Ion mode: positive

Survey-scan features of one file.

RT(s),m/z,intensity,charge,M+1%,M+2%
1077,131.973,4.7e1,-,-,-
1077,305.894,3.7e1,-,-,-
1078,303.877,2.1e2,-,-,-
1078,128.951,1.9e2,-,-,-
1078,246.861,1.7e2,-,-,-
1078,159.967,1.3e2,-,-,-
1078,156.968,7.5e1,-,-,-
1078,126.965,4.8e1,-,-,-
1078,201.003,4.6e1,-,-,-
1078,365.786,3.6e1,-,-,-
1078,405.762,3.4e1,-,-,-
1078,644.610,3.3e1,-,-,-
1079,117.935,1.1e2,-,-,-
1079,301.864,9.9e1,-,-,-
1079,287.884,9.9e1,-,-,-
1079,261.860,6.9e1,-,-,-
1079,416.793,4.0e1,-,-,-
1081,139.964,7.2e1,-,-,-
1081,480.688,7.0e1,-,-,-
1081,255.854,4.2e1,-,-,-
1081,253.851,4.1e1,-,-,-
1081,481.699,3.3e1,-,-,-
1082,130.967,1.9e2,-,-,-
1082,259.857,1.1e2,-,-,-
1082,298.849,8.8e1,-,-,-
1082,301.857,8.5e1,-,-,-
1082,255.852,4.4e1,-,-,-
1083,298.856,9.5e1,-,-,-
1083,710.542,3.9e1,-,-,-
1083,449.768,3.6e1,-,-,-
1084,302.850,8.9e1,-,-,-
1084,257.849,7.1e1,-,-,-
1084,447.768,4.3e1,-,-,-
1084,403.740,3.2e1,-,-,-
1085,300.859,8.4e1,-,-,-
1085,302.854,8.2e1,-,-,-
1085,445.763,4.3e1,-,-,-
1086,445.754,4.8e1,-,-,-
1088,478.684,3.3e1,-,-,-
1089,440.757,3.5e1,-,-,-
1090,382.836,3.3e1,-,-,-
1092,186.958,1.8e2,-,-,-
1093,256.849,3.7e1,-,-,-
1093,139.959,3.3e1,-,-,-
1094,112.955,3.9e1,-,-,-
1095,259.853,5.6e1,-,-,-
1095,404.750,3.3e1,-,-,-
1102,184.981,8.5e1,-,-,-
1103,182.966,4.8e1,-,-,-
1112,142.989,3.3e1,-,-,-
1118,154.967,4.5e1,-,-,-
1123,114.963,4.1e1,-,-,-
1129,186.982,6.0e1,-,-,-
1129,142.989,4.2e1,-,-,-
1133,182.961,3.9e1,-,-,-
1137,139.986,5.5e1,-,-,-
1150,186.967,9.1e1,-,-,-
1151,142.992,4.0e1,-,-,-
1155,142.988,3.8e1,-,-,-
1162,139.989,5.4e1,-,-,-
